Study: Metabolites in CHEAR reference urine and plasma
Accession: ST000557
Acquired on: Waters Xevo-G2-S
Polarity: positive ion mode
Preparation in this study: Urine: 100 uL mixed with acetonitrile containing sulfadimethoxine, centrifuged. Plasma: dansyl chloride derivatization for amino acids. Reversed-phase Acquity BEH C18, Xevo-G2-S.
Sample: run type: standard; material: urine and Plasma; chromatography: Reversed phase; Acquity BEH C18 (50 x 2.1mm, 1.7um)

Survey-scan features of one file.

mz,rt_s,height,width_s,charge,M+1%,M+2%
103.133,83,1.1e3,8,-,-,-
338.343,84,3.8e3,11,-,-,-
140.998,85,1.0e3,7,-,-,-
537.536,88,3.5e3,27,-,-,-
384.355,89,1.1e3,13,1,16,-
565.575,90,1.3e3,23,-,-,-
186.980,91,1.8e3,14,1,10,16
538.540,91,9.6e2,20,-,-,-
105.953,92,1.0e3,5,-,-,-
132.531,92,9.1e2,9,-,-,-
332.331,92,8.8e2,6,-,-,-
538.533,92,8.5e2,19,-,-,-
184.985,93,4.8e3,25,-,-,-
103.955,93,3.0e3,5,-,-,-
131.534,93,1.8e3,18,-,-,-
112.017,93,1.0e3,9,-,-,-
149.932,93,9.0e2,6,-,-,-
139.988,94,9.6e3,25,1,12,40
147.931,94,1.2e3,7,-,-,-
286.908,94,1.1e3,7,-,-,-
100.113,94,1.1e3,5,-,-,-
111.019,95,1.6e3,11,-,-,-
582.595,95,8.2e2,20,1,43,-
284.923,96,1.2e3,9,-,-,-
537.543,97,2.5e3,9,-,-,-
457.441,97,1.4e3,25,1,33,-
339.344,97,8.0e2,8,-,-,-
494.812,98,1.1e4,9,1,11,5
384.347,100,1.4e3,8,-,-,-
535.843,100,1.2e3,9,-,-,-
286.905,100,1.1e3,20,-,-,-
100.112,101,1.6e3,19,-,-,-
102.128,102,2.2e4,22,1,7,-
372.254,104,8.5e2,19,-,-,-
328.231,105,1.3e3,5,-,-,-
280.098,105,8.6e2,12,-,-,-
344.229,106,1.0e3,9,1,21,-
284.208,108,1.6e3,16,-,-,-
171.146,109,1.7e3,7,-,-,-
457.432,109,1.6e3,19,-,-,-
74.096,112,3.2e3,24,1,7,-
184.112,112,1.8e3,18,-,-,-
432.281,112,1.0e3,14,-,-,-
122.547,114,3.0e3,5,-,-,-
537.537,114,2.1e3,12,-,-,-
133.062,117,1.7e3,17,-,-,-
548.372,117,1.1e3,10,-,-,-
182.961,119,1.7e3,23,-,-,-
384.347,119,1.6e3,35,-,-,-
582.592,119,1.4e3,7,-,-,-
388.248,119,8.5e2,9,-,-,-
448.370,119,7.9e2,25,-,-,-
610.624,120,2.0e3,23,-,-,-
388.258,120,8.6e2,19,-,-,-
223.988,121,1.3e3,23,-,-,-
252.221,121,8.5e2,14,-,-,-
429.419,121,8.0e2,7,-,-,-
399.247,121,7.8e2,8,-,-,-
229.142,122,1.7e3,17,1,14,-
286.908,122,1.7e3,9,-,-,-
184.115,123,1.3e3,12,-,-,-
328.233,123,1.0e3,18,-,-,-
284.910,124,4.7e3,30,-,-,-
338.340,124,3.2e3,27,-,-,-
610.631,124,2.2e3,26,-,-,-
132.532,124,1.8e3,7,-,-,-
118.085,124,1.1e3,23,-,-,-
582.606,124,1.0e3,13,1,29,-
239.149,125,1.0e3,34,-,-,-
146.980,127,1.9e4,27,1,5,-
537.520,127,1.9e3,4,-,-,-
279.092,128,6.7e3,37,-,-,-
611.630,128,1.3e3,21,-,-,-
111.092,128,8.9e2,13,-,-,-
170.096,129,1.5e3,14,-,-,-
388.254,129,1.0e3,10,-,-,-
144.982,130,4.5e4,48,1,5,-
610.605,130,1.2e3,11,-,-,-
184.107,130,1.2e3,28,-,-,-
147.982,130,1.1e3,16,-,-,-
105.954,131,4.2e3,49,-,-,-
537.538,131,3.2e3,13,1,36,-
429.403,131,2.5e3,18,-,-,-
582.594,131,1.8e3,12,-,-,-
338.343,132,4.3e3,13,-,-,-
537.531,132,3.6e3,10,1,32,-
122.547,132,2.1e3,5,-,-,-
384.332,132,9.2e2,11,-,-,-
252.068,133,3.4e3,14,-,-,-
203.970,133,1.5e3,17,-,-,-
182.956,133,1.2e3,7,-,-,-
132.031,133,1.1e3,17,-,-,-
107.061,133,9.6e2,18,-,-,-
201.966,133,9.0e2,8,-,-,-
118.123,133,8.3e2,16,-,-,-
162.054,134,1.9e4,7,1,8,-
174.090,134,1.5e3,41,-,-,-
457.427,134,8.9e2,5,-,-,-
201.976,135,3.5e3,19,-,-,-
565.554,135,1.2e3,14,-,-,-
432.277,135,8.7e2,9,-,-,-
132.540,135,8.4e2,7,-,-,-
274.050,135,8.2e2,14,-,-,-
131.533,136,9.0e3,26,-,-,-
132.038,137,1.4e3,10,-,-,-
234.943,137,8.4e2,5,-,-,-
217.098,138,3.4e3,7,1,11,-
186.072,138,2.1e3,12,-,-,-
176.952,138,1.2e3,24,-,-,-
289.976,138,1.0e3,11,-,-,-
190.050,139,1.4e5,8,1,11,-
185.071,139,1.4e4,8,1,9,-
217.095,139,4.2e3,11,1,9,-
203.081,139,3.5e3,5,-,-,-
116.049,139,3.5e3,9,-,-,-
133.063,139,2.1e3,53,-,-,-
144.043,139,1.4e3,8,-,-,-
164.516,139,1.1e3,5,-,-,-
132.530,140,3.5e3,25,-,-,-
154.991,140,1.3e3,6,-,-,-
284.992,140,1.2e3,7,-,-,-
241.883,140,1.2e3,7,-,-,-
172.036,140,1.1e3,11,-,-,-
163.515,140,9.9e2,8,-,-,-
141.983,142,1.4e4,32,-,-,-
119.035,142,2.4e3,6,-,-,-
138.014,142,2.0e3,7,-,-,-
137.046,143,2.5e5,6,1,7,-
186.979,143,3.7e3,19,1,16,19
159.028,143,3.0e3,6,-,-,-
277.996,143,2.9e3,6,-,-,-
279.998,143,1.7e3,7,-,-,-
226.940,143,1.3e3,5,-,-,-
165.005,143,8.2e2,7,-,-,-
238.961,143,7.9e2,11,-,-,-
236.970,144,1.1e4,6,1,7,-
165.989,144,2.0e3,28,-,-,-
143.957,144,8.5e2,22,-,-,-
90.006,144,8.1e2,6,-,-,-
140.993,145,4.1e3,29,-,-,-
282.913,145,2.4e3,15,-,-,-
111.020,146,3.8e4,29,-,-,-
111.521,146,4.7e3,24,-,-,-
142.989,146,2.4e3,28,-,-,-
112.519,146,2.4e3,23,-,-,-
113.017,146,2.4e3,25,-,-,-
142.956,146,1.0e3,8,-,-,-
201.065,147,3.6e3,12,1,14,-
132.042,147,3.3e3,7,-,-,-
99.512,147,2.1e3,23,-,-,-
201.973,147,1.9e3,8,-,-,-
124.086,147,1.9e3,29,-,-,-
223.993,147,1.1e3,7,-,-,-
91.504,147,9.5e2,8,-,-,-
206.044,148,5.0e4,12,1,12,2
139.988,148,3.6e4,31,-,-,-
112.018,148,1.5e4,27,-,-,-
90.507,148,2.4e3,23,-,-,-
199.976,148,2.4e3,12,-,-,-
132.045,148,2.1e3,7,-,-,-
178.048,148,1.9e3,14,-,-,-
171.512,148,1.1e3,8,-,-,-
446.921,148,9.9e2,11,-,-,-
100.509,148,9.7e2,16,-,-,-
184.985,149,1.3e4,31,-,-,-
282.909,149,2.4e3,12,-,-,-
145.983,149,2.3e3,14,-,-,-
103.131,149,1.4e3,22,-,-,-
241.886,149,1.3e3,21,-,-,-
304.891,149,9.3e2,4,-,-,-
300.990,151,2.7e3,12,-,-,-
102.034,151,2.6e3,4,-,-,-
130.534,151,1.3e3,18,-,-,-
181.988,151,7.9e2,13,-,-,-
179.013,152,8.8e2,22,-,-,-
103.956,153,9.5e3,48,1,3,-
140.988,153,2.4e3,12,-,-,-
139.122,153,8.1e2,25,-,-,-
433.807,153,8.0e2,13,-,-,-
183.987,154,8.9e3,22,-,-,-
289.889,154,3.8e3,18,-,-,-
185.007,154,2.0e3,9,-,-,-
142.985,154,1.7e3,10,-,-,-
109.522,154,1.7e3,16,-,-,-
141.000,154,1.6e3,7,-,-,-
291.884,154,1.4e3,18,-,-,-
180.990,155,6.5e3,25,-,-,-
154.990,155,5.2e3,25,-,-,-
111.091,155,1.5e3,12,-,-,-
291.891,155,1.1e3,9,-,-,-
88.509,155,1.1e3,19,-,-,-
141.958,156,4.8e4,23,1,5,-
186.981,156,3.1e3,12,-,-,-
135.992,156,3.0e3,22,-,-,-
145.980,156,1.8e3,7,-,-,-
157.005,156,1.1e3,14,-,-,-
163.986,156,8.3e2,4,-,-,-
182.985,157,1.1e5,23,-,-,-
110.020,157,1.0e5,38,-,-,-
89.507,157,1.7e4,21,-,-,-
